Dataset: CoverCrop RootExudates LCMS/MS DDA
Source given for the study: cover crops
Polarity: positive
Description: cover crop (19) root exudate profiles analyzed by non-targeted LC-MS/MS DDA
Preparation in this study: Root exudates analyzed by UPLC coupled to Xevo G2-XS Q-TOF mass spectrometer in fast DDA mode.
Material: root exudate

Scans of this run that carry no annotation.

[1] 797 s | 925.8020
pic 474.392 / 100
pic 475.401 / 17
pic 475.382 / 10
pic 879.658 / 4
pic 758.458 / 4
pic 889.645 / 4
pic 307.202 / 3
pic 556.133 / 3
pic 384.030 / 3
pic 843.978 / 3

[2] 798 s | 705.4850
pic 705.494 / 100
pic 564.502 / 10
pic 449.253 / 5
pic 563.486 / 4
pic 461.269 / 4
pic 401.098 / 3
pic 551.501 / 3
pic 282.284 / 3
pic 688.571 / 3
pic 608.412 / 3

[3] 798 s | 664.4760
pic 421.227 / 100
pic 208.179 / 88
pic 575.475 / 85
pic 572.463 / 79
pic 381.173 / 66
pic 361.268 / 57
pic 412.278 / 55
pic 608.391 / 50
pic 131.111 / 47
pic 578.341 / 47

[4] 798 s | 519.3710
pic 135.124 / 100
pic 253.207 / 59
pic 281.050 / 50
pic 447.409 / 43
pic 484.431 / 37
pic 219.152 / 36
pic 426.223 / 33
pic 420.324 / 32
pic 177.099 / 30
pic 479.278 / 29

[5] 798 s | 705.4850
pic 705.484 / 100
pic 564.507 / 17
pic 351.230 / 7
pic 501.189 / 5
pic 559.449 / 5
pic 565.510 / 4
pic 546.422 / 3
pic 109.114 / 3
pic 586.348 / 3
pic 266.027 / 3

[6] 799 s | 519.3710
pic 447.304 / 100
pic 164.156 / 88
pic 501.437 / 69
pic 341.136 / 54
pic 265.179 / 50
pic 447.239 / 50
pic 200.241 / 48
pic 305.106 / 48
pic 161.057 / 46
pic 235.092 / 46

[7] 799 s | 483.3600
pic 442.301 / 100
pic 443.304 / 23
pic 443.319 / 11
pic 441.301 / 9
pic 233.184 / 5
pic 441.324 / 4
pic 233.194 / 3
pic 215.186 / 3
pic 271.256 / 3
pic 316.179 / 2

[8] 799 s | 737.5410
pic 719.321 / 100
pic 737.537 / 87
pic 533.428 / 60
pic 683.484 / 60
pic 693.384 / 55
pic 523.382 / 53
pic 392.147 / 49
pic 709.126 / 47
pic 155.105 / 45
pic 266.201 / 45

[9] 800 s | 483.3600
pic 442.302 / 100
pic 443.305 / 15
pic 441.296 / 7
pic 316.153 / 5
pic 443.337 / 3
pic 189.163 / 2
pic 127.114 / 2

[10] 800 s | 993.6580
pic 993.651 / 100
pic 458.981 / 4
pic 572.383 / 4
pic 703.484 / 3
pic 623.650 / 3
pic 813.401 / 3
pic 425.227 / 3
pic 947.634 / 3
pic 117.093 / 2
pic 948.470 / 2

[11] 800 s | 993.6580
pic 993.648 / 100
pic 263.187 / 4
pic 398.187 / 4
pic 407.184 / 3
pic 948.533 / 3
pic 808.207 / 3
pic 949.582 / 2
pic 257.136 / 2
pic 687.451 / 2
pic 974.930 / 2

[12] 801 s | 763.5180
pic 391.337 / 100
pic 238.186 / 32
pic 290.108 / 31
pic 416.899 / 31
pic 467.374 / 31
pic 682.472 / 31
pic 501.378 / 30
pic 417.239 / 29
pic 194.123 / 26
pic 437.238 / 26

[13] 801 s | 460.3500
pic 419.332 / 100
pic 420.354 / 40
pic 378.997 / 33
pic 335.357 / 26
pic 288.243 / 25
pic 269.105 / 20
pic 419.349 / 19
pic 403.238 / 18
pic 265.179 / 16
pic 109.096 / 15

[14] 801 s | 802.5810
pic 802.572 / 100
pic 513.353 / 17
pic 572.360 / 12
pic 785.561 / 11
pic 290.221 / 10
pic 429.099 / 10
pic 550.468 / 9
pic 168.112 / 8
pic 152.048 / 7
pic 588.902 / 7

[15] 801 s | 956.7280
pic 956.738 / 100
pic 227.200 / 23
pic 831.508 / 6
pic 347.235 / 6
pic 871.579 / 6
pic 585.872 / 5
pic 715.472 / 5
pic 283.282 / 5
pic 576.402 / 5
pic 938.049 / 5

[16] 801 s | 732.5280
pic 732.524 / 100
pic 559.191 / 23
pic 222.103 / 17
pic 552.554 / 17
pic 714.425 / 17
pic 238.173 / 17
pic 336.204 / 15
pic 564.462 / 13
pic 296.237 / 13
pic 542.425 / 12

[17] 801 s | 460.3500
pic 460.349 / 100
pic 419.332 / 54
pic 419.346 / 49
pic 368.355 / 44
pic 320.310 / 38
pic 127.085 / 33
pic 236.176 / 31
pic 207.140 / 30
pic 242.928 / 27
pic 163.109 / 26

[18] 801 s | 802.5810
pic 802.586 / 100
pic 593.533 / 7
pic 210.149 / 6
pic 219.107 / 6
pic 603.553 / 5
pic 578.345 / 5
pic 714.364 / 5
pic 495.316 / 4
pic 718.509 / 4
pic 351.095 / 4

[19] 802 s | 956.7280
pic 956.718 / 100
pic 227.200 / 4
pic 458.327 / 4
pic 212.245 / 4
pic 729.995 / 3
pic 227.211 / 3
pic 696.603 / 3
pic 854.773 / 3
pic 662.334 / 2
pic 684.436 / 2

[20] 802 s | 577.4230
pic 265.179 / 100
pic 182.162 / 90
pic 121.105 / 88
pic 221.081 / 80
pic 495.243 / 75
pic 559.454 / 73
pic 195.103 / 55
pic 285.252 / 55
pic 111.118 / 53
pic 320.185 / 53

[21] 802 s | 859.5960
pic 441.301 / 100
pic 859.599 / 34
pic 442.306 / 15
pic 810.800 / 11
pic 442.290 / 8
pic 452.109 / 6
pic 442.324 / 5
pic 636.076 / 5
pic 177.124 / 4
pic 267.117 / 4

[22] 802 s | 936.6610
pic 936.661 / 100
pic 201.137 / 8
pic 800.309 / 7
pic 581.924 / 6
pic 447.283 / 6
pic 725.440 / 6
pic 365.163 / 5
pic 603.419 / 5
pic 896.943 / 5
pic 793.227 / 4

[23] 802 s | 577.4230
pic 288.702 / 100
pic 416.931 / 85
pic 326.313 / 75
pic 193.110 / 48
pic 435.357 / 48
pic 293.203 / 45
pic 531.398 / 36
pic 287.251 / 33
pic 531.480 / 33
pic 109.101 / 30

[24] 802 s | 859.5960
pic 441.296 / 100
pic 441.313 / 45
pic 442.296 / 17
pic 859.604 / 12
pic 702.459 / 10
pic 841.646 / 8
pic 340.251 / 7
pic 442.314 / 7
pic 500.806 / 6
pic 471.280 / 6

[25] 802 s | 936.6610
pic 936.660 / 100
pic 875.219 / 25
pic 647.184 / 9
pic 435.181 / 8
pic 729.010 / 8
pic 866.355 / 8
pic 231.037 / 7
pic 667.405 / 7
pic 920.258 / 7
pic 244.167 / 7

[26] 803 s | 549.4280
pic 114.054 / 100
pic 229.055 / 78
pic 210.150 / 72
pic 242.121 / 62
pic 267.256 / 50
pic 508.417 / 50
pic 294.249 / 47
pic 482.201 / 47
pic 294.285 / 45
pic 508.990 / 45

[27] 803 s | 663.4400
pic 551.345 / 100
pic 607.418 / 90
pic 506.337 / 83
pic 95.093 / 79
pic 463.168 / 65
pic 334.217 / 63
pic 435.317 / 63
pic 380.316 / 51
pic 269.253 / 49
pic 488.820 / 49

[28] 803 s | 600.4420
pic 327.252 / 100
pic 328.260 / 61
pic 423.411 / 50
pic 177.120 / 46
pic 351.327 / 44
pic 303.155 / 41
pic 527.393 / 35
pic 600.442 / 34
pic 197.135 / 25
pic 384.904 / 25

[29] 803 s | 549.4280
pic 196.132 / 100
pic 294.259 / 63
pic 97.067 / 56
pic 150.107 / 55
pic 211.094 / 53
pic 201.141 / 50
pic 101.078 / 48
pic 415.396 / 47
pic 210.139 / 45
pic 163.157 / 39

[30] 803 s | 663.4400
pic 355.092 / 100
pic 161.102 / 56
pic 623.400 / 45
pic 238.273 / 42
pic 619.380 / 41
pic 183.041 / 34
pic 649.406 / 34
pic 273.098 / 31
pic 339.184 / 31
pic 547.344 / 30

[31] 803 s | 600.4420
pic 328.255 / 100
pic 563.433 / 74
pic 133.093 / 70
pic 554.339 / 68
pic 318.246 / 64
pic 582.490 / 62
pic 507.318 / 54
pic 177.109 / 47
pic 194.156 / 43
pic 182.154 / 39

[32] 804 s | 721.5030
pic 721.507 / 100
pic 684.491 / 4
pic 196.138 / 4
pic 466.314 / 4
pic 533.404 / 3
pic 493.316 / 3
pic 640.959 / 3
pic 407.310 / 3
pic 449.306 / 3
pic 153.130 / 3

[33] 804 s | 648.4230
pic 491.321 / 100
pic 602.502 / 75
pic 293.109 / 66
pic 278.255 / 64
pic 495.261 / 64
pic 614.416 / 64
pic 99.083 / 57
pic 254.046 / 57
pic 480.180 / 57
pic 559.417 / 57

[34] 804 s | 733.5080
pic 733.517 / 100
pic 652.214 / 14
pic 577.312 / 13
pic 605.491 / 13
pic 276.199 / 12
pic 587.500 / 12
pic 675.369 / 12
pic 266.216 / 10
pic 463.355 / 9
pic 465.433 / 9

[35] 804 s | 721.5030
pic 233.179 / 100
pic 439.326 / 96
pic 447.237 / 87
pic 650.572 / 85
pic 436.021 / 81
pic 182.120 / 64
pic 467.368 / 60
pic 219.161 / 55
pic 303.072 / 55
pic 612.256 / 53

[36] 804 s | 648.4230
pic 380.241 / 100
pic 375.238 / 66
pic 648.423 / 61
pic 474.750 / 50
pic 510.302 / 50
pic 295.204 / 43
pic 386.197 / 43
pic 531.476 / 41
pic 587.513 / 41
pic 587.239 / 40

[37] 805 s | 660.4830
pic 660.488 / 100
pic 348.257 / 26
pic 252.987 / 23
pic 493.244 / 21
pic 334.161 / 21
pic 383.247 / 21
pic 438.346 / 17
pic 477.289 / 13
pic 432.758 / 13
pic 561.327 / 12

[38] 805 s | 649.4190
pic 649.417 / 100
pic 260.159 / 34
pic 418.207 / 14
pic 188.122 / 12
pic 417.275 / 11
pic 476.772 / 11
pic 98.990 / 11
pic 137.133 / 11
pic 568.547 / 11
pic 80.023 / 10

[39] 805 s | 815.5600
pic 815.556 / 100
pic 222.100 / 18
pic 355.075 / 16
pic 455.314 / 13
pic 327.255 / 11
pic 497.316 / 11
pic 162.131 / 10
pic 403.223 / 9
pic 356.064 / 8
pic 333.215 / 7

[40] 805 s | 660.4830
pic 224.164 / 100
pic 572.425 / 76
pic 577.463 / 55
pic 531.244 / 53
pic 252.172 / 51
pic 378.283 / 49
pic 405.216 / 49
pic 533.739 / 49
pic 642.551 / 49
pic 123.083 / 45

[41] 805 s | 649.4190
pic 649.416 / 100
pic 185.155 / 35
pic 219.068 / 30
pic 264.283 / 29
pic 613.474 / 21
pic 629.607 / 18
pic 175.148 / 16
pic 382.174 / 16
pic 530.469 / 15
pic 376.297 / 15

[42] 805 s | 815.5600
pic 815.555 / 100
pic 799.948 / 11
pic 743.515 / 7
pic 279.184 / 4
pic 781.484 / 4
pic 357.073 / 4
pic 493.234 / 4
pic 327.255 / 4
pic 763.581 / 4
pic 532.931 / 3

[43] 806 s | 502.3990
pic 502.395 / 100
pic 296.184 / 45
pic 398.066 / 34
pic 420.426 / 29
pic 295.182 / 25
pic 370.360 / 25
pic 402.313 / 22
pic 174.149 / 20
pic 276.241 / 19
pic 165.036 / 18

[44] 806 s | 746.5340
pic 677.752 / 100
pic 473.253 / 95
pic 643.542 / 71
pic 521.421 / 69
pic 264.182 / 67
pic 547.327 / 67
pic 728.464 / 64
pic 100.113 / 63
pic 395.214 / 60
pic 563.379 / 60

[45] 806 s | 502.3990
pic 295.182 / 100
pic 282.228 / 93
pic 461.352 / 43
pic 105.069 / 42
pic 135.083 / 37
pic 362.325 / 36
pic 462.234 / 32
pic 248.214 / 30
pic 277.269 / 30
pic 484.443 / 29

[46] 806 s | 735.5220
pic 675.417 / 100
pic 331.710 / 91
pic 650.358 / 60
pic 674.399 / 51
pic 717.330 / 47
pic 168.146 / 46
pic 556.514 / 44
pic 327.162 / 42
pic 525.033 / 42
pic 83.089 / 40

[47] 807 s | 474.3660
pic 474.360 / 100
pic 341.324 / 29
pic 418.256 / 20
pic 107.090 / 19
pic 457.410 / 16
pic 318.213 / 16
pic 251.047 / 15
pic 309.109 / 14
pic 236.127 / 13
pic 385.157 / 13

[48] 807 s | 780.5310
pic 780.531 / 100
pic 525.366 / 22
pic 728.502 / 21
pic 739.434 / 21
pic 776.234 / 13
pic 208.176 / 8
pic 157.115 / 7
pic 706.509 / 7
pic 322.217 / 4
pic 635.328 / 4

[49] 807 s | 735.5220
pic 735.531 / 100
pic 719.479 / 9
pic 593.363 / 6
pic 179.181 / 5
pic 280.275 / 5
pic 281.217 / 5
pic 522.419 / 4
pic 538.495 / 4
pic 673.648 / 4
pic 239.232 / 3

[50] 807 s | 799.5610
pic 308.166 / 100
pic 186.131 / 94
pic 447.331 / 67
pic 649.918 / 58
pic 325.310 / 43
pic 186.122 / 41
pic 571.919 / 38
pic 230.211 / 37
pic 212.985 / 31
pic 256.179 / 29

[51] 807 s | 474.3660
pic 433.350 / 100
pic 432.417 / 44
pic 458.108 / 44
pic 185.044 / 42
pic 370.832 / 35
pic 447.278 / 35
pic 203.179 / 32
pic 393.221 / 29
pic 428.226 / 29
pic 435.388 / 29

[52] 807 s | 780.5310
pic 780.541 / 100
pic 502.430 / 14
pic 524.371 / 6
pic 493.316 / 6
pic 729.962 / 6
pic 740.939 / 6
pic 762.758 / 6
pic 97.063 / 5
pic 233.175 / 5
pic 227.211 / 5

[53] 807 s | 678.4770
pic 563.528 / 100
pic 551.448 / 62
pic 551.065 / 51
pic 615.398 / 51
pic 581.412 / 46
pic 333.279 / 40
pic 558.332 / 40
pic 134.049 / 38
pic 154.056 / 37
pic 621.461 / 37

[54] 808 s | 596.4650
pic 210.150 / 100
pic 284.192 / 18
pic 579.479 / 16
pic 578.549 / 14
pic 211.165 / 14
pic 311.066 / 13
pic 578.463 / 11
pic 212.047 / 9
pic 369.351 / 9
pic 276.223 / 8

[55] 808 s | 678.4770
pic 615.414 / 100
pic 213.125 / 42
pic 277.189 / 42
pic 489.428 / 36
pic 391.232 / 35
pic 323.268 / 34
pic 350.300 / 34
pic 161.134 / 32
pic 207.791 / 32
pic 450.232 / 32

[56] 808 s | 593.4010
pic 593.405 / 100
pic 310.319 / 80
pic 199.210 / 32
pic 505.351 / 29
pic 310.301 / 28
pic 309.247 / 24
pic 296.110 / 22
pic 311.330 / 21
pic 350.219 / 21
pic 387.752 / 20

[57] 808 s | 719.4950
pic 579.532 / 100
pic 673.414 / 91
pic 525.246 / 73
pic 237.181 / 52
pic 464.913 / 52
pic 698.412 / 50
pic 218.143 / 46
pic 432.292 / 46
pic 358.399 / 45
pic 207.064 / 43

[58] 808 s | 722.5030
pic 137.109 / 100
pic 183.073 / 43
pic 117.088 / 42
pic 175.141 / 37
pic 295.261 / 33
pic 290.158 / 32
pic 237.070 / 27
pic 308.227 / 27
pic 453.306 / 27
pic 169.049 / 25

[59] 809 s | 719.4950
pic 719.496 / 100
pic 482.323 / 4
pic 600.911 / 4
pic 607.231 / 4
pic 449.442 / 4
pic 307.174 / 4
pic 702.649 / 3
pic 702.497 / 3
pic 492.296 / 3
pic 573.448 / 3

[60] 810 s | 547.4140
pic 547.420 / 100
pic 445.248 / 31
pic 73.033 / 8
pic 135.121 / 7
pic 210.151 / 7
pic 431.383 / 7
pic 251.049 / 7
pic 491.352 / 6
pic 103.982 / 6
pic 245.219 / 6

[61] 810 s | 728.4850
pic 728.492 / 100
pic 687.965 / 18
pic 90.097 / 14
pic 466.325 / 12
pic 607.451 / 11
pic 631.477 / 9
pic 239.194 / 8
pic 643.455 / 8
pic 562.516 / 7
pic 225.183 / 7

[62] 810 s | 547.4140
pic 336.289 / 100
pic 296.275 / 66
pic 97.065 / 55
pic 364.359 / 54
pic 253.254 / 51
pic 473.764 / 43
pic 113.118 / 42
pic 530.446 / 42
pic 306.328 / 35
pic 487.342 / 32

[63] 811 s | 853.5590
pic 853.549 / 100
pic 596.381 / 69
pic 612.356 / 62
pic 100.112 / 52
pic 115.070 / 45
pic 835.655 / 41
pic 658.206 / 39
pic 843.512 / 39
pic 403.318 / 37
pic 419.328 / 37

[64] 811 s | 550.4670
pic 182.114 / 100
pic 182.122 / 61
pic 100.041 / 45
pic 336.800 / 31
pic 81.076 / 27
pic 515.443 / 24
pic 222.230 / 23
pic 484.531 / 22
pic 532.446 / 21
pic 110.107 / 20

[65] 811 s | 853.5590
pic 574.310 / 100
pic 356.233 / 33
pic 217.160 / 29
pic 772.590 / 29
pic 717.367 / 27
pic 717.400 / 25
pic 720.429 / 25
pic 285.219 / 24
pic 554.442 / 23
pic 84.055 / 22

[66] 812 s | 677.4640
pic 103.080 / 100
pic 435.339 / 91
pic 133.084 / 87
pic 343.208 / 82
pic 616.446 / 82
pic 383.345 / 69
pic 367.198 / 64
pic 179.175 / 62
pic 306.246 / 62
pic 517.410 / 62

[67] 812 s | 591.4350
pic 294.208 / 100
pic 328.824 / 82
pic 173.129 / 57
pic 147.122 / 55
pic 330.222 / 55
pic 223.165 / 49
pic 263.100 / 49
pic 279.178 / 49
pic 364.360 / 49
pic 561.342 / 49

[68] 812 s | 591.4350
pic 439.232 / 100
pic 557.451 / 48
pic 224.166 / 47
pic 250.139 / 45
pic 299.182 / 42
pic 363.020 / 36
pic 139.037 / 35
pic 425.332 / 35
pic 168.073 / 33
pic 193.194 / 28

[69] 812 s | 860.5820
pic 860.589 / 100
pic 465.331 / 18
pic 175.134 / 16
pic 579.437 / 16
pic 394.157 / 14
pic 447.333 / 13
pic 581.935 / 12
pic 539.389 / 12
pic 588.647 / 12
pic 656.378 / 12

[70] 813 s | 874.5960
pic 874.593 / 100
pic 465.340 / 17
pic 846.608 / 13
pic 377.207 / 12
pic 689.374 / 12
pic 369.369 / 10
pic 857.619 / 9
pic 856.535 / 9
pic 575.357 / 8
pic 59.046 / 8

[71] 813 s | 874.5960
pic 874.601 / 100
pic 299.732 / 22
pic 355.067 / 12
pic 413.130 / 7
pic 551.266 / 7
pic 749.453 / 6
pic 117.093 / 6
pic 475.523 / 6
pic 348.333 / 5
pic 412.226 / 4

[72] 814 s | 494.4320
pic 298.277 / 100
pic 299.282 / 29
pic 224.127 / 24
pic 280.276 / 22
pic 280.260 / 20
pic 450.260 / 11
pic 163.153 / 10
pic 453.270 / 8
pic 89.063 / 8
pic 135.117 / 8

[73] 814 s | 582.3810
pic 336.209 / 100
pic 280.260 / 91
pic 208.068 / 85
pic 149.135 / 74
pic 408.359 / 52
pic 555.357 / 52
pic 327.330 / 48
pic 485.073 / 46
pic 518.491 / 46
pic 142.163 / 43

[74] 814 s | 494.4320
pic 298.274 / 100
pic 280.265 / 26
pic 299.281 / 20
pic 270.244 / 9
pic 100.110 / 8
pic 100.115 / 6
pic 280.281 / 6
pic 142.046 / 5
pic 256.129 / 5
pic 133.089 / 4

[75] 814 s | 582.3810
pic 463.330 / 100
pic 554.338 / 69
pic 494.203 / 59
pic 365.346 / 51
pic 537.351 / 49
pic 280.281 / 47
pic 460.182 / 47
pic 287.223 / 42
pic 113.059 / 41
pic 325.271 / 41

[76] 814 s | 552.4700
pic 313.180 / 100
pic 262.250 / 17
pic 182.122 / 9
pic 313.203 / 5
pic 461.294 / 5
pic 97.101 / 5
pic 210.149 / 4
pic 471.952 / 4
pic 413.126 / 4
pic 439.294 / 4

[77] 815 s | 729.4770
pic 729.480 / 100
pic 458.104 / 14
pic 349.277 / 11
pic 311.253 / 10
pic 566.490 / 10
pic 597.464 / 8
pic 526.218 / 8
pic 241.105 / 8
pic 289.211 / 8
pic 117.096 / 7

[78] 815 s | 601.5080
pic 400.259 / 100
pic 467.419 / 79
pic 449.236 / 48
pic 258.190 / 40
pic 291.200 / 29
pic 334.160 / 24
pic 500.272 / 24
pic 135.087 / 21
pic 269.144 / 21
pic 357.231 / 21

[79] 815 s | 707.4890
pic 707.490 / 100
pic 385.164 / 16
pic 663.453 / 14
pic 227.201 / 13
pic 195.151 / 11
pic 419.236 / 10
pic 668.494 / 9
pic 243.167 / 8
pic 589.485 / 7
pic 498.980 / 7

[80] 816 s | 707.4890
pic 707.497 / 100
pic 270.212 / 21
pic 258.143 / 17
pic 664.487 / 14
pic 664.464 / 13
pic 663.435 / 11
pic 182.116 / 10
pic 495.402 / 9
pic 663.465 / 7
pic 694.247 / 7

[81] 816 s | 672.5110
pic 632.466 / 100
pic 672.515 / 49
pic 506.320 / 15
pic 517.471 / 13
pic 101.104 / 11
pic 183.108 / 11
pic 485.360 / 11
pic 543.438 / 11
pic 399.269 / 7
pic 231.111 / 7

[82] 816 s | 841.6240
pic 841.634 / 100
pic 375.258 / 7
pic 327.253 / 7
pic 783.577 / 6
pic 453.864 / 5
pic 227.215 / 4
pic 812.122 / 4
pic 690.475 / 3
pic 402.790 / 3
pic 669.936 / 3

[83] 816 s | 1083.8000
pic 553.392 / 100
pic 554.389 / 24
pic 1083.805 / 17
pic 924.586 / 9
pic 844.032 / 8
pic 57.035 / 7
pic 739.045 / 7
pic 608.368 / 6
pic 827.269 / 6
pic 303.139 / 6

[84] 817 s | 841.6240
pic 841.623 / 100
pic 242.186 / 18
pic 759.981 / 17
pic 487.310 / 13
pic 783.802 / 13
pic 305.141 / 11
pic 508.390 / 10
pic 653.436 / 10
pic 665.473 / 10
pic 115.081 / 9

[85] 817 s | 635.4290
pic 635.422 / 100
pic 300.154 / 74
pic 397.299 / 54
pic 451.251 / 41
pic 341.284 / 37
pic 175.135 / 36
pic 435.289 / 35
pic 407.298 / 31
pic 419.298 / 31
pic 573.345 / 27

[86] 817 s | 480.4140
pic 138.091 / 100
pic 238.179 / 22
pic 156.101 / 18
pic 139.095 / 7
pic 238.193 / 5
pic 100.110 / 4
pic 156.091 / 3
pic 480.417 / 3
pic 100.116 / 3
pic 239.192 / 3

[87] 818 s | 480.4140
pic 138.091 / 100
pic 238.181 / 33
pic 156.101 / 12
pic 100.113 / 8
pic 139.078 / 6
pic 110.097 / 5
pic 239.180 / 5
pic 139.095 / 4
pic 224.160 / 4
pic 210.187 / 3

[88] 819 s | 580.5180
pic 210.144 / 100
pic 210.155 / 67
pic 562.520 / 17
pic 563.530 / 13
pic 98.096 / 11
pic 224.204 / 11
pic 426.512 / 10
pic 562.564 / 10
pic 297.288 / 9
pic 357.028 / 9

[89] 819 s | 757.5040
pic 757.513 / 100
pic 494.408 / 6
pic 578.720 / 6
pic 440.845 / 5
pic 677.542 / 4
pic 413.100 / 3
pic 678.563 / 3
pic 719.508 / 3
pic 741.168 / 3
pic 478.264 / 3

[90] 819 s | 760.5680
pic 760.573 / 100
pic 466.250 / 14
pic 397.264 / 12
pic 415.254 / 9
pic 686.623 / 9
pic 430.303 / 8
pic 419.284 / 7
pic 179.112 / 7
pic 411.224 / 7
pic 192.099 / 7

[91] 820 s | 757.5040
pic 665.201 / 100
pic 264.230 / 58
pic 488.199 / 53
pic 215.181 / 51
pic 113.107 / 46
pic 455.334 / 46
pic 483.238 / 46
pic 716.933 / 46
pic 401.233 / 39
pic 487.319 / 39

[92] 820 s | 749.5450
pic 749.555 / 100
pic 95.083 / 8
pic 405.217 / 6
pic 440.181 / 6
pic 577.265 / 6
pic 590.427 / 5
pic 708.478 / 5
pic 394.729 / 5
pic 433.433 / 5
pic 133.081 / 5

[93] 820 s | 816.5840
pic 562.329 / 100
pic 356.087 / 66
pic 582.273 / 66
pic 175.134 / 58
pic 628.480 / 58
pic 718.526 / 55
pic 331.206 / 53
pic 357.080 / 53
pic 399.370 / 53
pic 714.453 / 53

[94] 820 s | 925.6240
pic 925.619 / 100
pic 123.084 / 7
pic 851.543 / 6
pic 577.512 / 6
pic 204.150 / 6
pic 767.591 / 6
pic 365.266 / 5
pic 825.561 / 5
pic 881.100 / 5
pic 694.284 / 5

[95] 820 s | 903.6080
pic 903.606 / 100
pic 526.160 / 14
pic 121.106 / 13
pic 427.195 / 12
pic 886.722 / 9
pic 479.327 / 8
pic 797.452 / 8
pic 674.497 / 8
pic 887.374 / 7
pic 367.269 / 7

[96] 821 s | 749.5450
pic 749.553 / 100
pic 473.288 / 11
pic 252.210 / 7
pic 687.551 / 7
pic 341.174 / 6
pic 508.407 / 6
pic 632.866 / 5
pic 329.166 / 5
pic 669.584 / 5
pic 159.141 / 5

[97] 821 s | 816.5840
pic 816.592 / 100
pic 425.324 / 9
pic 780.385 / 4
pic 693.480 / 4
pic 681.443 / 4
pic 191.161 / 4
pic 443.422 / 4
pic 772.565 / 3
pic 150.104 / 3
pic 276.186 / 3

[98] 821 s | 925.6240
pic 925.635 / 100
pic 541.408 / 11
pic 371.104 / 6
pic 443.276 / 6
pic 281.050 / 6
pic 529.436 / 5
pic 803.638 / 5
pic 841.719 / 5
pic 387.278 / 5
pic 889.728 / 5

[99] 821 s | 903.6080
pic 903.609 / 100
pic 887.339 / 9
pic 490.286 / 8
pic 875.529 / 7
pic 876.516 / 6
pic 662.965 / 6
pic 663.401 / 6
pic 310.307 / 6
pic 341.172 / 5
pic 659.369 / 5

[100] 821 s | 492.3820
pic 149.022 / 100
pic 167.038 / 12
pic 150.023 / 9
pic 354.400 / 6
pic 351.335 / 6
pic 224.167 / 5
pic 150.043 / 4
pic 374.247 / 4
pic 133.086 / 4
pic 451.378 / 4
